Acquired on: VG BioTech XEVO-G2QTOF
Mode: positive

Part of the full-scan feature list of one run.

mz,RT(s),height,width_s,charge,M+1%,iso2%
340.082,94,2.7e2,1,-,-,-
330.117,94,3.4e2,2,-,-,-
251.072,95,3.4e2,1,-,-,-
482.111,96,4.6e2,0,-,-,-
168.066,96,3.3e2,1,-,-,-
482.103,96,3.4e2,1,-,-,-
358.101,96,4.3e2,0,-,-,-
309.105,96,4.0e2,0,-,-,-
162.023,96,2.8e2,1,-,-,-
196.064,96,3.1e2,0,-,-,-
159.967,96,3.0e2,1,-,-,-
482.111,97,3.5e2,1,-,-,-
310.089,97,3.4e2,1,-,-,-
358.095,97,3.2e2,1,-,-,-
135.945,97,2.7e2,1,-,-,-
196.067,98,3.0e2,2,-,-,-
168.066,98,2.9e2,0,-,-,-
175.118,98,2.9e2,2,-,-,-
309.098,99,2.8e2,1,-,-,-
130.052,99,3.2e2,1,-,-,-
186.955,99,3.3e2,2,-,-,-
358.101,100,6.0e2,1,-,-,-
175.119,100,3.5e2,1,-,-,-
358.102,102,5.0e2,1,1,14,-
186.956,102,3.1e2,1,-,-,-
228.967,103,3.2e2,1,-,-,-
141.957,103,5.8e2,1,-,-,-
664.126,103,2.8e2,1,-,-,-
664.114,103,4.9e2,1,-,-,-
795.131,103,4.7e2,1,-,-,-
129.037,104,4.9e2,2,-,-,-
929.017,104,3.6e2,2,-,-,-
875.117,104,4.0e2,1,-,-,-
325.074,104,4.7e2,1,1,31,-
928.015,104,4.4e2,1,-,-,-
875.106,104,6.4e2,1,-,-,-
930.020,104,3.8e2,1,1,53,-
875.093,104,4.5e2,2,-,-,-
129.060,104,3.9e2,2,-,-,-
229.156,105,3.5e2,1,-,-,-
476.008,105,6.6e2,2,-,-,-
491.975,105,4.5e2,3,-,-,-
769.184,105,4.2e2,1,-,-,-
308.095,105,2.9e2,1,-,-,-
241.158,105,3.3e2,1,-,-,-
130.049,105,6.2e2,1,-,-,-
270.102,105,4.4e2,1,-,-,-
491.970,106,3.9e2,1,-,-,-
270.098,106,5.9e2,2,-,-,-
228.969,106,3.2e2,2,-,-,-
141.957,107,3.6e2,1,-,-,-
211.065,107,2.7e2,2,-,-,-
308.087,107,3.5e2,1,-,-,-
124.039,107,4.8e2,2,-,-,-
241.153,107,4.9e2,2,-,-,-
141.959,107,4.5e2,1,-,-,-
175.116,107,3.1e2,1,-,-,-
312.131,108,4.4e2,1,-,-,-
146.066,108,2.8e2,1,-,-,-
183.083,108,4.9e2,0,-,-,-
146.062,108,3.7e2,1,-,-,-
277.071,108,2.7e2,1,-,-,-
147.046,109,4.0e2,1,-,-,-
241.153,109,6.4e2,1,-,-,-
231.086,109,5.0e2,1,-,-,-
209.102,109,3.5e2,1,-,-,-
175.118,109,3.0e2,2,-,-,-
147.043,109,3.0e2,2,-,-,-
308.090,109,4.5e2,2,1,14,-
146.059,109,2.7e2,1,-,-,-
309.025,109,3.3e2,3,-,-,-
231.081,109,5.6e2,1,-,-,-
328.124,109,4.2e2,1,-,-,-
441.151,109,3.1e2,1,-,-,-
236.062,110,3.8e2,2,-,-,-
340.614,110,2.8e2,1,-,-,-
215.111,110,4.0e2,1,-,-,-
138.093,110,5.7e2,1,-,-,-
241.156,110,5.9e2,2,-,-,-
424.062,110,4.5e2,1,-,-,-
325.115,110,5.6e2,2,-,-,-
261.036,110,3.4e2,2,-,-,-
342.107,110,3.2e2,0,-,-,-
414.162,110,3.0e2,1,-,-,-
109.026,110,2.9e2,1,-,-,-
130.053,110,3.6e2,1,-,-,-
247.129,110,2.8e2,1,-,-,-
341.107,110,3.3e2,1,-,-,-
247.056,111,5.2e2,1,-,-,-
228.076,111,3.2e2,3,-,-,-
210.064,111,5.5e2,1,-,-,-
241.152,111,5.5e2,2,-,-,-
309.031,111,2.7e2,1,-,-,-
175.120,111,3.3e2,2,-,-,-
221.091,112,3.5e2,2,-,-,-
308.093,112,3.5e2,1,-,-,-
130.967,113,3.6e2,1,-,-,-
133.104,113,5.3e2,1,1,8,-
138.092,114,3.2e2,1,-,-,-
286.090,114,2.9e2,1,-,-,-
